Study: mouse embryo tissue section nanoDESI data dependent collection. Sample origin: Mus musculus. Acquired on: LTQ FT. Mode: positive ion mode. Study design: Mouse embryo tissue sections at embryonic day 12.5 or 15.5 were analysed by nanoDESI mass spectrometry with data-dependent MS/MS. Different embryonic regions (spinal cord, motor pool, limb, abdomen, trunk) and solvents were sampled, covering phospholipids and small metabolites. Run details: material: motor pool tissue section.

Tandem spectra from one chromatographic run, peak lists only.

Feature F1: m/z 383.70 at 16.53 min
peaks = {192.9953: 6, 272.0352: 17, 279.2038: 7, 293.0616: 10, 305.2964: 6, 311.3399: 6, 321.0604: 68, 322.2448: 6, 324.3462: 68, 325.1649: 10, 326.2200: 20, 327.3006: 27, 328.2126: 6, 339.3142: 8, 349.1507: 100, 350.2729: 6, 351.3137: 17, 364.4241: 7, 365.3335: 32, 366.2382: 23, 367.0468: 15, 367.8218: 5}

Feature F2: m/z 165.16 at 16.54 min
peaks = {67.9436: 3, 98.1178: 4, 105.0351: 5, 107.9162: 3, 119.1299: 6, 120.1271: 42, 120.9768: 100, 121.9808: 11, 123.0844: 7, 133.0948: 6, 134.1794: 6, 135.9970: 5, 148.1641: 10, 149.1499: 8, 152.9650: 7}

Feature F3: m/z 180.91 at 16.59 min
peaks = {81.0882: 6, 88.0339: 4, 105.0069: 7, 109.0993: 3, 111.0547: 11, 121.0501: 9, 122.8516: 26, 135.0880: 16, 137.0657: 6, 138.9812: 7, 149.0271: 3, 151.1510: 3, 152.9676: 9, 163.0594: 100, 164.1148: 8}

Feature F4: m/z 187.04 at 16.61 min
peaks = {72.0613: 4, 93.1295: 3, 94.1307: 4, 99.0565: 7, 108.9145: 6, 114.0186: 4, 120.1151: 3, 127.1528: 6, 128.8719: 10, 130.8862: 20, 138.8785: 3, 143.8536: 6, 151.1270: 12, 154.9857: 65, 159.0484: 7, 168.1746: 30, 169.0885: 100, 170.1071: 32}

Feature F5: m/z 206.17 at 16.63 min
peaks = {84.9954: 7, 86.8789: 10, 101.0229: 8, 104.9538: 15, 106.9532: 8, 113.9907: 4, 118.0208: 7, 121.0587: 4, 125.1633: 3, 131.1472: 5, 134.9669: 8, 149.1278: 12, 150.0917: 6, 156.9566: 4, 161.0457: 34, 177.0843: 6, 179.0827: 73, 187.1688: 100, 188.1199: 20, 189.1392: 58, 189.9326: 12, 190.7928: 6}

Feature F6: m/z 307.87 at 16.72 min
peaks = {114.8659: 4, 137.0574: 82, 164.1342: 4, 175.0558: 5, 183.1218: 9, 190.2450: 5, 191.9987: 4, 195.2237: 10, 206.0093: 3, 216.1388: 3, 232.0629: 5, 234.1841: 18, 236.2909: 17, 249.2248: 7, 251.2033: 5, 262.1896: 90, 278.0932: 5, 279.0667: 9, 280.1797: 100, 281.1747: 4, 289.3223: 4, 290.2561: 18}

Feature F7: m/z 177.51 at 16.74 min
peaks = {106.8961: 5, 109.0809: 10, 121.0570: 28, 132.8207: 20, 133.9855: 7, 136.0450: 7, 149.0681: 100, 157.0516: 6, 159.1202: 40, 160.1278: 26, 160.9278: 22}

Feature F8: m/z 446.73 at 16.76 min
peaks = {142.1637: 7, 163.9264: 20, 164.9857: 8, 259.2820: 7, 276.1072: 11, 277.0508: 6, 284.3514: 7, 288.1554: 17, 305.1789: 100, 321.0650: 8, 337.1552: 12, 352.3480: 8, 357.2617: 7, 372.8624: 9, 389.2372: 23, 398.1691: 9, 401.4020: 7, 409.6909: 8, 411.1674: 8, 417.4895: 10, 418.3505: 14, 419.3339: 25}

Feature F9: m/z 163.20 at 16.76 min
peaks = {59.9395: 73, 61.0587: 9, 101.9979: 28, 103.0021: 100, 103.9200: 5, 104.9130: 5, 105.8777: 5, 106.9720: 23, 116.0241: 40, 117.0916: 8, 119.8818: 38, 120.9636: 49, 132.1263: 7, 132.9158: 29, 133.8630: 56, 134.8892: 22, 145.1395: 7, 146.0548: 7}

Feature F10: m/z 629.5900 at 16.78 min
peaks = {344.3160: 25, 346.1700: 79, 347.2810: 100, 460.2924: 36, 487.3430: 39, 516.5355: 37, 517.6940: 34, 538.3832: 27, 539.4794: 25, 569.1304: 43, 570.3640: 30, 571.4726: 63, 572.5280: 27, 582.6342: 29, 584.4591: 25, 585.4189: 42, 586.4365: 26, 596.3184: 30, 597.3204: 30, 610.4205: 70, 611.4644: 92, 612.4924: 48}

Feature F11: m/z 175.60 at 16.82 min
peaks = {59.9702: 12, 116.0927: 12, 128.9523: 100, 130.0419: 10, 157.0157: 18, 158.0244: 47}

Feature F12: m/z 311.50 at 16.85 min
peaks = {197.1387: 11, 214.1288: 11, 222.1719: 8, 223.0786: 8, 232.0053: 100, 240.9401: 10, 252.1636: 9, 253.1956: 43, 261.0058: 9, 264.2183: 42, 265.1158: 10, 266.0973: 8, 267.1125: 9, 268.2488: 11, 272.2628: 18, 274.9614: 12, 279.1387: 11, 281.2790: 11, 282.2160: 22, 283.3119: 17, 293.0698: 40, 294.3606: 10}

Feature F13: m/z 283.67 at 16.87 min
peaks = {98.0179: 6, 126.0422: 9, 154.0486: 5, 158.0950: 100, 159.1111: 8, 207.0925: 8, 209.1479: 23, 223.1250: 7, 237.0021: 69, 238.0980: 15, 251.0722: 33, 252.1621: 5, 253.1978: 41, 255.1285: 24, 256.1224: 6, 265.1709: 8, 266.1566: 4}

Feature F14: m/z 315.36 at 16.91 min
peaks = {174.1298: 19, 175.0961: 22, 185.0306: 21, 185.9152: 24, 187.1210: 90, 188.1226: 26, 194.9553: 29, 219.2181: 17, 243.0498: 47, 252.1757: 28, 259.0902: 41, 267.9572: 29, 269.2255: 92, 270.2180: 57, 271.1944: 25, 273.3309: 30, 282.3044: 18, 285.0679: 22, 286.9762: 28, 297.2822: 100, 298.3174: 19, 309.0841: 22}

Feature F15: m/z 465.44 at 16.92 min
peaks = {200.1427: 29, 307.0099: 44, 308.3155: 31, 321.0911: 26, 326.2383: 23, 335.3420: 27, 337.3322: 37, 338.2891: 47, 377.4211: 34, 378.2807: 27, 405.4180: 72, 406.3950: 54, 407.4442: 50, 419.3351: 32, 420.2230: 43, 421.1777: 31, 429.3555: 23, 432.4124: 80, 433.4059: 54, 446.2838: 71, 447.3275: 100, 448.3601: 39}

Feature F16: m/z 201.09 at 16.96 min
peaks = {88.0401: 12, 100.8817: 9, 101.9867: 11, 108.0403: 100, 111.0389: 9, 121.0120: 19, 122.0876: 7, 137.1293: 15, 140.0139: 7, 141.0057: 7, 143.0286: 8, 154.1022: 7, 155.0884: 10, 159.1163: 13, 164.0992: 14, 169.1297: 63, 172.1808: 20, 173.0721: 27, 182.1792: 29, 183.0909: 52, 184.0422: 73, 186.0720: 16}

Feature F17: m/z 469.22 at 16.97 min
peaks = {168.0466: 39, 213.2209: 20, 311.3232: 20, 329.3421: 34, 342.1074: 17, 354.9114: 43, 356.1642: 19, 358.2934: 31, 368.1888: 19, 378.3579: 20, 381.3586: 36, 411.0261: 29, 422.4108: 22, 423.4609: 49, 425.3804: 27, 429.3381: 20, 436.4013: 38, 439.4723: 26, 450.3404: 58, 451.3899: 100, 457.9086: 24, 459.4162: 27}

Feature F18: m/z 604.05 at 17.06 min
peaks = {305.1686: 22, 321.3258: 36, 419.3701: 11, 431.5277: 12, 462.5088: 12, 478.2887: 15, 483.3311: 19, 498.2209: 10, 499.3288: 39, 513.1378: 18, 528.0848: 11, 529.2499: 76, 530.3585: 13, 531.2648: 31, 544.4532: 14, 545.5744: 12, 546.4631: 12, 571.4523: 16, 575.1521: 100, 576.2559: 31, 585.6288: 24, 586.7550: 14}

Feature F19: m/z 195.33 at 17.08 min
peaks = {88.9887: 18, 95.0995: 13, 107.0097: 14, 132.1447: 7, 133.0611: 26, 134.0547: 9, 138.1720: 20, 148.8659: 26, 152.0318: 32, 157.0612: 10, 163.1690: 20, 165.1077: 11, 166.0319: 19, 167.0568: 46, 168.0920: 21, 173.9175: 60, 174.9358: 12, 176.0638: 11, 177.1168: 100, 178.0373: 11, 179.0899: 8, 182.8481: 33}

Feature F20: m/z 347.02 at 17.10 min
peaks = {107.9724: 8, 163.9569: 100, 165.0328: 3, 221.1265: 3, 222.0864: 3, 228.0436: 6, 254.3091: 4, 259.2094: 3, 261.1020: 3, 277.1876: 5, 287.1919: 6, 288.2048: 12, 289.2209: 12, 294.1528: 4, 303.2249: 4, 315.1812: 3, 328.3400: 5, 329.2045: 5}

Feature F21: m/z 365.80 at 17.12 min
peaks = {126.0727: 21, 183.0627: 84, 185.0975: 30, 203.1051: 48, 205.0833: 9, 219.2328: 6, 247.1866: 27, 262.2065: 100, 263.3296: 12, 274.8832: 5, 305.1357: 11, 306.2658: 6, 307.2668: 85, 308.3641: 11, 319.1857: 21, 320.1291: 7, 321.2734: 8, 333.2779: 7, 337.1744: 7, 339.1985: 8, 347.2453: 18, 348.2752: 6}

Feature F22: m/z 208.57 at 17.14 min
peaks = {97.9532: 100, 111.8813: 24, 133.0789: 29, 133.9959: 11, 137.1067: 9, 140.0760: 10, 141.1779: 26, 148.0437: 7, 149.0503: 11, 150.0680: 8, 153.0500: 9, 156.1633: 10, 164.0778: 18, 165.1181: 43, 177.2306: 10, 179.0720: 68, 180.0302: 38, 181.0743: 35, 190.0099: 29, 192.1181: 32, 193.8829: 24, 203.0641: 7}

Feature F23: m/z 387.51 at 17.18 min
peaks = {122.1282: 3, 148.1018: 3, 205.0213: 100, 206.1315: 13, 240.2494: 3, 254.0469: 6, 288.2874: 3, 294.7727: 5, 297.3635: 4, 307.0430: 3, 307.7443: 3, 309.3225: 8, 322.6981: 4, 329.3652: 3, 340.9319: 4, 351.0179: 11, 358.2568: 3, 359.2167: 5, 360.3548: 5, 369.2931: 13, 370.2376: 3, 371.0342: 6}

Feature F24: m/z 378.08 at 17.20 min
peaks = {207.1436: 43, 236.2599: 88, 237.2113: 32, 247.0877: 31, 261.1423: 27, 289.2172: 42, 290.9152: 40, 315.2137: 29, 316.0229: 37, 318.1696: 34, 319.2538: 100, 320.2121: 55, 321.1928: 49, 331.3007: 27, 333.3135: 78, 334.2809: 26, 345.3262: 75, 347.2850: 36, 348.1637: 29, 359.2621: 87, 360.3916: 47, 361.2658: 33}

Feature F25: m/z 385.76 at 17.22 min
peaks = {122.0899: 4, 143.1467: 9, 157.0832: 7, 167.8360: 16, 170.9771: 5, 175.2088: 10, 227.1311: 4, 245.1123: 26, 255.1545: 10, 289.0628: 30, 298.2546: 17, 315.3126: 10, 352.4125: 7, 367.1023: 100, 368.1835: 18}

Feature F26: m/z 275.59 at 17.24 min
peaks = {84.0697: 35, 95.0923: 12, 106.9687: 94, 108.9072: 54, 153.0350: 40, 159.1911: 20, 163.1294: 64, 169.0816: 29, 177.0559: 45, 189.2037: 6, 191.1219: 38, 196.0939: 30, 197.2013: 29, 201.1617: 11, 209.0267: 60, 212.2387: 100, 216.2267: 12, 217.2068: 12, 239.2602: 34, 248.0848: 27}

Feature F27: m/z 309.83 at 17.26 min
peaks = {121.1073: 6, 125.1214: 16, 128.9983: 6, 138.0548: 30, 163.9597: 11, 173.2038: 4, 198.2080: 66, 200.1479: 10, 219.9182: 8, 229.8293: 22, 233.9375: 26, 251.0715: 7, 253.1393: 12, 264.3240: 28, 273.1298: 47, 274.0750: 24, 279.2595: 21, 280.2135: 5, 281.8591: 8, 291.3206: 69, 292.3280: 100, 293.1984: 12}

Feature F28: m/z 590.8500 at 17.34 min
peaks = {305.1373: 7, 306.1945: 13, 307.3153: 40, 308.2870: 100, 309.3631: 8, 432.4147: 7, 439.4648: 6, 464.4990: 7, 470.3565: 7, 485.3111: 19, 486.3554: 15, 487.5578: 6, 501.4604: 8, 503.6062: 10, 530.8044: 7, 531.4218: 17, 545.6243: 7, 557.8629: 11, 559.2660: 7, 571.6241: 24, 572.8389: 21, 573.4716: 17}

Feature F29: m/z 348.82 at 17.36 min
peaks = {136.0601: 4, 166.0758: 5, 206.2590: 3, 207.1613: 4, 246.9940: 4, 249.2018: 3, 274.8846: 19, 276.1004: 3, 287.1612: 5, 288.0806: 4, 291.2007: 15, 293.1833: 7, 302.2183: 10, 303.3412: 5, 304.1931: 5, 305.2648: 5, 317.2764: 4, 321.1782: 100, 330.2800: 12, 331.2720: 13}

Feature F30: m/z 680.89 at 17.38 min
peaks = {395.4173: 6, 397.2864: 6, 429.0600: 7, 430.2617: 7, 555.3265: 6, 575.7769: 6, 576.4142: 6, 590.3965: 7, 591.3763: 6, 601.3459: 9, 621.3408: 12, 623.3747: 10, 634.4364: 6, 647.2755: 28, 648.3508: 9, 649.3780: 11, 652.3156: 52, 653.2542: 21, 661.4838: 14, 662.4836: 19, 663.4325: 100, 664.3571: 6}
